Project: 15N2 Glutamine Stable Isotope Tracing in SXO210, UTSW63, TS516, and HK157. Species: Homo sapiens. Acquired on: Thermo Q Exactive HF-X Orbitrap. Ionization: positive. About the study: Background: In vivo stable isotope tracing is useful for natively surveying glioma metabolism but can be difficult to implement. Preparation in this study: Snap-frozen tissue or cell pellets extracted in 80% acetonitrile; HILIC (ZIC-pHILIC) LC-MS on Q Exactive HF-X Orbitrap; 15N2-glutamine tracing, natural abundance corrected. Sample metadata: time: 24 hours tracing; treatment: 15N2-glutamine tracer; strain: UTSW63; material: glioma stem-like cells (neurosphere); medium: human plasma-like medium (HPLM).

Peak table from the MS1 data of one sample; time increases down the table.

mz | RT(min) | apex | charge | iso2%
252.048 | 4.56 | 4.1e4 | - | -
153.090 | 4.56 | 4.0e4 | - | -
208.934 | 4.56 | 3.9e4 | - | -
125.096 | 4.56 | 2.6e4 | - | -
311.133 | 4.56 | 2.2e4 | - | -
226.083 | 4.57 | 1.8e5 | - | -
188.127 | 4.57 | 1.5e5 | - | -
102.037 | 4.57 | 9.4e4 | - | -
176.037 | 4.57 | 5.8e4 | - | -
107.085 | 4.57 | 5.8e4 | - | -
131.016 | 4.57 | 5.5e4 | - | -
248.065 | 4.57 | 3.1e4 | - | -
152.106 | 4.57 | 2.9e4 | - | -
254.047 | 4.57 | 2.7e4 | - | -
149.059 | 4.57 | 2.5e4 | - | -
85.028 | 4.57 | 2.5e4 | - | -
202.216 | 4.57 | 2.3e4 | - | -
114.072 | 4.59 | 1.4e5 | - | -
116.143 | 4.59 | 6.7e4 | - | -
124.112 | 4.59 | 5.0e4 | - | -
275.109 | 4.59 | 4.3e4 | - | -
118.064 | 4.59 | 3.5e4 | - | -
180.101 | 4.59 | 2.1e4 | - | -
112.895 | 4.61 | 2.3e5 | - | -
72.044 | 4.61 | 3.9e4 | - | -
98.071 | 4.61 | 2.1e4 | - | -
628.880 | 4.61 | 2.0e4 | - | -
97.064 | 4.61 | 1.9e4 | - | -
115.063 | 4.63 | 1.4e5 | - | -
172.118 | 4.63 | 8.3e4 | - | -
251.053 | 4.63 | 4.1e4 | - | -
319.053 | 4.63 | 3.4e4 | - | -
100.039 | 4.63 | 3.4e4 | - | -
224.845 | 4.65 | 5.8e4 | - | -
188.200 | 4.65 | 4.2e4 | - | -
205.063 | 4.65 | 3.7e4 | - | -
158.029 | 4.65 | 3.3e4 | - | -
160.096 | 4.65 | 2.4e4 | - | -
92.057 | 4.65 | 2.2e4 | - | -
190.071 | 4.65 | 2.0e4 | - | -
114.064 | 4.67 | 1.6e5 | - | -
123.079 | 4.67 | 5.4e4 | - | -
235.079 | 4.67 | 5.0e4 | - | -
262.110 | 4.67 | 4.5e4 | - | -
114.056 | 4.67 | 3.9e4 | - | -
364.879 | 4.67 | 2.9e4 | - | -
275.025 | 4.67 | 2.8e4 | - | -
256.262 | 4.67 | 2.6e4 | - | -
72.081 | 4.67 | 2.2e4 | - | -
518.898 | 4.67 | 2.2e4 | - | -
186.123 | 4.69 | 1.1e5 | - | -
109.076 | 4.69 | 4.2e4 | - | -
335.173 | 4.69 | 2.8e4 | - | -
178.035 | 4.69 | 2.1e4 | - | -
253.043 | 4.71 | 2.1e5 | - | -
178.122 | 4.71 | 1.5e5 | - | -
162.058 | 4.71 | 5.2e4 | - | -
262.863 | 4.71 | 2.9e4 | - | -
266.172 | 4.71 | 1.9e4 | - | -
121.039 | 4.73 | 2.5e5 | - | -
139.050 | 4.73 | 2.3e5 | - | -
367.030 | 4.73 | 5.0e4 | - | -
186.221 | 4.73 | 3.9e4 | - | -
335.027 | 4.73 | 2.6e4 | - | -
290.999 | 4.73 | 2.5e4 | - | -
650.392 | 4.73 | 2.4e4 | - | -
345.048 | 4.73 | 2.0e4 | - | -
213.094 | 4.73 | 2.0e4 | - | -
282.052 | 4.75 | 2.3e5 | 1 | 6
140.037 | 4.75 | 1.9e5 | - | -
266.079 | 4.75 | 1.9e5 | 1 | -
280.167 | 4.75 | 1.6e5 | - | -
185.164 | 4.75 | 1.2e5 | 1 | -
232.061 | 4.75 | 4.2e4 | - | -
277.190 | 4.75 | 3.4e4 | - | -
246.889 | 4.75 | 3.3e4 | - | -
166.072 | 4.75 | 2.6e4 | - | -
173.078 | 4.75 | 2.2e4 | - | -
227.194 | 4.75 | 2.0e4 | - | -
285.123 | 4.75 | 2.0e4 | - | -
223.114 | 4.75 | 1.9e4 | - | -
298.026 | 4.77 | 9.9e4 | - | -
158.173 | 4.77 | 3.1e4 | - | -
383.003 | 4.77 | 2.8e4 | - | -
455.183 | 4.77 | 2.6e4 | - | -
211.136 | 4.77 | 2.5e4 | - | -
329.074 | 4.77 | 2.5e4 | - | -
202.216 | 4.77 | 2.4e4 | - | -
322.045 | 4.77 | 2.4e4 | - | -
421.171 | 4.77 | 2.0e4 | - | -
252.048 | 4.79 | 4.3e4 | - | -
102.108 | 4.79 | 1.9e4 | - | -
245.149 | 4.81 | 3.0e4 | - | -
117.065 | 4.81 | 2.3e4 | - | -
130.149 | 4.81 | 2.2e4 | - | -
672.405 | 4.81 | 2.0e4 | - | -
240.206 | 4.83 | 2.8e4 | - | -
254.979 | 4.83 | 2.8e4 | - | -
629.547 | 4.83 | 2.6e4 | - | -
193.094 | 4.83 | 2.5e4 | - | -
242.077 | 4.83 | 2.3e4 | - | -
204.044 | 4.83 | 2.3e4 | - | -
291.048 | 4.85 | 2.7e4 | - | -
289.039 | 4.85 | 2.3e4 | - | -
103.131 | 4.87 | 1.0e5 | - | -
606.367 | 4.87 | 2.0e4 | - | -
297.081 | 4.89 | 2.8e4 | - | -
100.039 | 4.89 | 2.1e4 | - | -
787.600 | 4.89 | 2.0e4 | - | -
130.187 | 4.91 | 9.4e4 | - | -
130.167 | 4.91 | 4.7e4 | - | -
131.156 | 4.91 | 3.1e4 | - | -
172.975 | 4.93 | 3.7e4 | - | -
132.101 | 4.95 | 1.5e5 | - | -
98.918 | 4.95 | 5.9e4 | - | -
338.883 | 4.95 | 5.7e4 | - | -
181.993 | 4.95 | 3.5e4 | - | -
118.065 | 4.95 | 3.0e4 | - | -
354.857 | 4.95 | 2.3e4 | - | -
102.066 | 4.95 | 2.3e4 | - | -
159.027 | 4.97 | 2.3e5 | - | -
100.021 | 4.97 | 9.3e4 | - | -
158.092 | 4.97 | 3.4e4 | - | -
205.964 | 4.97 | 3.1e4 | - | -
246.242 | 4.97 | 2.6e4 | - | -
292.034 | 4.97 | 2.4e4 | - | -
189.073 | 4.98 | 2.4e5 | - | -
175.001 | 4.98 | 2.0e5 | - | -
212.175 | 4.98 | 1.3e5 | - | -
130.150 | 4.98 | 4.8e4 | - | -
351.098 | 4.98 | 2.3e4 | - | -
482.404 | 4.98 | 2.1e4 | - | -
284.988 | 4.98 | 1.9e4 | - | -
130.162 | 5.00 | 1.3e5 | - | -
74.097 | 5.00 | 8.4e4 | - | -
320.872 | 5.00 | 5.4e4 | - | -
85.039 | 5.00 | 3.6e4 | - | -
336.846 | 5.00 | 2.5e4 | - | -
128.081 | 5.00 | 2.3e4 | - | -
319.053 | 5.00 | 2.3e4 | - | -
157.169 | 5.02 | 2.1e5 | - | -
218.138 | 5.02 | 1.9e5 | - | -
130.167 | 5.02 | 4.1e4 | - | -
311.133 | 5.02 | 2.4e4 | - | -
238.092 | 5.02 | 2.2e4 | - | -
95.060 | 5.04 | 2.3e5 | - | -
155.154 | 5.04 | 8.9e4 | - | -
124.039 | 5.04 | 4.9e4 | - | -
322.909 | 5.04 | 4.3e4 | - | -
190.107 | 5.04 | 3.4e4 | - | -
205.047 | 5.04 | 2.5e4 | - | -
442.856 | 5.04 | 2.3e4 | - | -
254.047 | 5.04 | 2.2e4 | - | -
271.073 | 5.06 | 1.7e5 | 1 | -
139.122 | 5.06 | 1.0e5 | - | -
130.162 | 5.06 | 8.6e4 | - | -
224.846 | 5.06 | 5.7e4 | - | -
304.898 | 5.06 | 4.6e4 | - | -
268.131 | 5.06 | 2.3e4 | - | -
230.915 | 5.06 | 2.3e4 | - | -
328.159 | 5.06 | 2.0e4 | - | -
241.154 | 5.08 | 2.5e5 | 1 | -
151.096 | 5.08 | 2.3e4 | - | -
180.101 | 5.08 | 2.2e4 | - | -
113.059 | 5.08 | 2.0e4 | - | -
153.138 | 5.10 | 3.1e4 | - | -
212.100 | 5.10 | 2.6e4 | - | -
225.042 | 5.10 | 2.1e4 | - | -
231.083 | 5.12 | 7.1e4 | - | -
115.086 | 5.12 | 5.1e4 | - | -
209.101 | 5.12 | 2.6e4 | - | -
290.999 | 5.12 | 2.5e4 | - | -
188.127 | 5.12 | 2.4e4 | - | -
388.225 | 5.12 | 2.4e4 | - | -
263.109 | 5.14 | 9.1e4 | - | -
229.154 | 5.14 | 8.2e4 | - | -
241.203 | 5.14 | 2.1e4 | - | -
88.050 | 5.16 | 2.2e5 | - | -
265.138 | 5.16 | 3.3e4 | - | -
279.083 | 5.16 | 2.8e4 | - | -
98.096 | 5.16 | 2.1e4 | - | -
308.231 | 5.16 | 2.0e4 | - | -
118.065 | 5.18 | 2.5e4 | - | -
252.048 | 5.20 | 3.0e4 | - | -
222.148 | 5.22 | 2.6e4 | - | -
143.154 | 5.22 | 2.4e4 | - | -
148.096 | 5.22 | 2.3e4 | - | -
174.112 | 5.22 | 2.2e4 | - | -
157.133 | 5.24 | 2.2e5 | - | -
128.107 | 5.24 | 2.5e4 | - | -
107.085 | 5.24 | 2.0e4 | - | -
162.075 | 5.26 | 2.8e4 | - | -
114.893 | 5.26 | 2.0e4 | - | -
196.094 | 5.28 | 4.6e4 | - | -
132.987 | 5.28 | 4.3e4 | - | -
156.101 | 5.28 | 4.0e4 | - | -
228.097 | 5.28 | 3.0e4 | - | -
228.005 | 5.28 | 2.4e4 | - | -
266.052 | 5.30 | 3.9e4 | - | -
102.130 | 5.30 | 2.7e4 | - | -
144.101 | 5.30 | 2.0e4 | - | -
80.948 | 5.32 | 1.4e5 | - | -
250.078 | 5.32 | 3.1e4 | - | -
663.450 | 5.32 | 2.0e4 | - | -
199.163 | 5.34 | 4.4e4 | - | -
232.143 | 5.34 | 2.1e4 | - | -
172.975 | 5.36 | 2.1e4 | - | -
119.126 | 5.38 | 3.9e4 | - | -
202.069 | 5.38 | 2.3e4 | - | -
180.087 | 5.40 | 4.2e4 | - | -
218.043 | 5.40 | 2.6e4 | - | -
337.145 | 5.40 | 2.1e4 | - | -
165.086 | 5.42 | 5.5e4 | - | -
125.107 | 5.44 | 1.2e5 | - | -
146.117 | 5.44 | 1.1e5 | - | -
127.072 | 5.44 | 4.6e4 | - | -
134.081 | 5.44 | 4.2e4 | - | -
314.145 | 5.44 | 2.9e4 | - | -
164.091 | 5.44 | 2.9e4 | - | -
170.088 | 5.44 | 2.7e4 | - | -
225.042 | 5.44 | 2.4e4 | - | -
129.138 | 5.44 | 2.3e4 | - | -
187.126 | 5.46 | 4.1e4 | - | -
87.044 | 5.46 | 2.7e4 | - | -
183.149 | 5.46 | 2.3e4 | - | -
216.867 | 5.46 | 2.0e4 | - | -
140.001 | 5.47 | 1.7e5 | - | -
300.861 | 5.47 | 1.9e4 | - | -
134.026 | 5.49 | 8.3e4 | - | -
76.075 | 5.49 | 6.8e4 | - | -
213.122 | 5.49 | 6.6e4 | - | -
130.122 | 5.49 | 2.9e4 | - | -
149.059 | 5.51 | 4.5e4 | - | -
185.147 | 5.51 | 3.6e4 | - | -
266.015 | 5.51 | 3.3e4 | - | -
127.123 | 5.51 | 2.8e4 | - | -
335.867 | 5.51 | 2.4e4 | - | -
222.087 | 5.51 | 2.1e4 | - | -
226.023 | 5.53 | 1.7e5 | - | -
101.107 | 5.53 | 9.5e4 | - | -
106.086 | 5.53 | 7.0e4 | - | -
241.997 | 5.53 | 5.5e4 | - | -
107.049 | 5.53 | 4.8e4 | - | -
120.056 | 5.53 | 3.9e4 | - | -
75.100 | 5.53 | 2.6e4 | - | -
102.034 | 5.53 | 2.3e4 | - | -
179.906 | 5.53 | 2.0e4 | - | -
131.049 | 5.55 | 5.2e4 | - | -
465.141 | 5.55 | 3.5e4 | - | -
90.091 | 5.57 | 1.3e5 | - | -
168.945 | 5.57 | 6.6e4 | - | -
170.132 | 5.57 | 5.9e4 | - | -
170.123 | 5.57 | 5.2e4 | - | -
456.123 | 5.57 | 4.1e4 | - | -
228.231 | 5.57 | 3.7e4 | - | -
171.125 | 5.59 | 5.8e4 | - | -
144.101 | 5.59 | 3.7e4 | - | -
118.067 | 5.59 | 3.4e4 | - | -
118.082 | 5.61 | 1.3e5 | - | -
118.078 | 5.61 | 8.9e4 | - | -
170.140 | 5.61 | 2.6e4 | - | -
120.966 | 5.63 | 1.8e5 | - | -
224.845 | 5.63 | 1.3e5 | - | -
307.042 | 5.63 | 1.0e5 | - | -
83.061 | 5.63 | 8.3e4 | - | -
170.087 | 5.63 | 6.9e4 | - | -
351.842 | 5.63 | 3.6e4 | - | -
90.074 | 5.63 | 3.4e4 | - | -
252.048 | 5.63 | 3.3e4 | - | -
109.101 | 5.63 | 3.3e4 | - | -
224.846 | 5.65 | 1.6e5 | - | -
177.134 | 5.65 | 1.5e5 | - | -
170.124 | 5.65 | 8.7e4 | - | -
291.069 | 5.65 | 7.8e4 | - | -
226.104 | 5.65 | 7.3e4 | - | -
385.151 | 5.65 | 7.1e4 | - | -
172.152 | 5.65 | 6.8e4 | - | -
138.066 | 5.65 | 4.5e4 | - | -
169.133 | 5.65 | 4.2e4 | - | -
274.909 | 5.65 | 3.7e4 | - | -
77.627 | 5.65 | 3.5e4 | - | -
244.932 | 5.65 | 2.8e4 | - | -
176.065 | 5.67 | 1.8e5 | - | -
162.899 | 5.67 | 1.5e5 | - | -
192.039 | 5.67 | 1.2e5 | - | -
250.891 | 5.67 | 1.2e5 | - | -
248.058 | 5.67 | 8.6e4 | - | -
242.078 | 5.67 | 8.2e4 | - | -
188.092 | 5.67 | 6.8e4 | - | -
96.927 | 5.67 | 5.1e4 | - | -
300.860 | 5.67 | 4.7e4 | - | -
191.117 | 5.67 | 4.1e4 | - | -
322.831 | 5.67 | 3.6e4 | - | -
77.582 | 5.67 | 3.2e4 | - | -
115.122 | 5.69 | 2.6e5 | - | -
158.153 | 5.69 | 1.8e5 | - | -
137.045 | 5.69 | 1.2e5 | - | -
132.105 | 5.69 | 8.8e4 | - | -
84.080 | 5.69 | 6.3e4 | - | -
262.110 | 5.69 | 4.9e4 | - | -
178.873 | 5.69 | 4.8e4 | - | -
223.080 | 5.69 | 3.9e4 | - | -
143.117 | 5.71 | 2.5e5 | - | -
264.081 | 5.71 | 2.2e5 | - | -
280.054 | 5.71 | 1.9e5 | - | -
136.021 | 5.71 | 9.7e4 | - | -
117.102 | 5.71 | 8.5e4 | - | -
448.116 | 5.71 | 5.7e4 | - | -
306.856 | 5.71 | 5.6e4 | - | -
348.867 | 5.71 | 4.1e4 | - | -
105.995 | 5.71 | 2.8e4 | - | -
258.073 | 5.73 | 1.3e5 | - | -
202.107 | 5.73 | 1.1e5 | - | -
235.079 | 5.73 | 4.5e4 | - | -
184.096 | 5.73 | 4.4e4 | - | -
216.867 | 5.73 | 3.2e4 | - | -
138.938 | 5.73 | 3.2e4 | - | -
72.044 | 5.73 | 2.9e4 | - | -
220.970 | 5.73 | 2.6e4 | - | -
141.113 | 5.75 | 2.4e5 | - | -
184.919 | 5.75 | 1.4e5 | - | -
266.864 | 5.75 | 1.3e5 | - | -
192.110 | 5.75 | 7.9e4 | - | -
170.170 | 5.75 | 5.8e4 | - | -
245.094 | 5.75 | 5.4e4 | - | -
290.883 | 5.75 | 5.3e4 | - | -
74.108 | 5.75 | 2.9e4 | - | -
204.993 | 5.75 | 2.7e4 | - | -
208.084 | 5.75 | 2.2e4 | - | -
200.893 | 5.77 | 1.2e5 | - | -
170.133 | 5.77 | 8.4e4 | - | -
170.117 | 5.77 | 2.6e4 | - | -
388.802 | 5.79 | 3.5e4 | - | -
278.950 | 5.79 | 3.1e4 | - | -
282.895 | 5.79 | 2.4e4 | - | -
359.027 | 5.79 | 2.4e4 | - | -
170.141 | 5.79 | 2.0e4 | - | -
224.908 | 5.79 | 1.9e4 | - | -
170.088 | 5.81 | 6.7e4 | - | -
282.838 | 5.81 | 5.4e4 | - | -
234.916 | 5.81 | 4.9e4 | - | -
372.828 | 5.81 | 3.8e4 | - | -
356.855 | 5.81 | 2.7e4 | - | -
93.021 | 5.81 | 2.5e4 | - | -
144.895 | 5.81 | 2.3e4 | - | -
155.117 | 5.81 | 2.0e4 | - | -
167.106 | 5.81 | 2.0e4 | - | -
176.874 | 5.82 | 2.1e5 | - | -
157.108 | 5.82 | 1.3e5 | - | -
105.042 | 5.82 | 1.0e5 | - | -
164.091 | 5.82 | 6.4e4 | - | -
170.134 | 5.82 | 5.9e4 | - | -
227.969 | 5.82 | 4.6e4 | - | -
260.906 | 5.82 | 4.5e4 | - | -
170.135 | 5.82 | 3.4e4 | - | -
211.995 | 5.82 | 3.2e4 | - | -
302.969 | 5.82 | 2.7e4 | - | -
368.940 | 5.82 | 2.4e4 | - | -
264.975 | 5.82 | 2.4e4 | - | -
90.526 | 5.82 | 2.3e4 | - | -
141.113 | 5.84 | 1.8e5 | - | -
74.060 | 5.86 | 5.4e4 | - | -
179.906 | 5.86 | 4.1e4 | - | -
253.923 | 5.86 | 2.3e4 | - | -
100.039 | 5.88 | 2.6e4 | - | -
98.060 | 5.88 | 2.5e4 | - | -
148.993 | 5.88 | 2.3e4 | - | -
248.148 | 5.90 | 1.6e5 | 1 | -
163.933 | 5.90 | 4.8e4 | - | -
319.053 | 5.90 | 3.0e4 | - | -
391.834 | 5.90 | 2.3e4 | - | -
90.074 | 5.90 | 2.0e4 | - | -
224.891 | 5.92 | 7.7e4 | - | -
189.969 | 5.92 | 5.0e4 | - | -
264.884 | 5.92 | 3.6e4 | - | -
277.921 | 5.92 | 3.5e4 | - | -
370.847 | 5.92 | 3.3e4 | - | -
314.881 | 5.92 | 3.3e4 | - | -
290.920 | 5.92 | 2.9e4 | - | -
125.938 | 5.92 | 2.8e4 | - | -
354.873 | 5.92 | 2.8e4 | - | -
333.887 | 5.92 | 2.8e4 | - | -
165.090 | 5.92 | 2.6e4 | - | -
229.961 | 5.92 | 2.2e4 | - | -
208.918 | 5.94 | 1.3e5 | - | -
309.868 | 5.94 | 8.8e4 | - | -
293.894 | 5.94 | 8.3e4 | - | -
192.944 | 5.94 | 6.7e4 | - | -
141.912 | 5.94 | 5.5e4 | - | -
394.845 | 5.94 | 4.4e4 | - | -
184.002 | 5.94 | 4.0e4 | - | -
378.871 | 5.94 | 3.5e4 | - | -
209.051 | 5.94 | 3.2e4 | - | -
225.029 | 5.94 | 3.1e4 | - | -
420.004 | 5.94 | 3.1e4 | - | -
168.025 | 5.94 | 3.0e4 | - | -
415.831 | 5.94 | 2.3e4 | - | -
345.883 | 5.94 | 2.2e4 | - | -
266.876 | 5.94 | 2.0e4 | - | -
248.910 | 5.96 | 6.3e4 | - | -
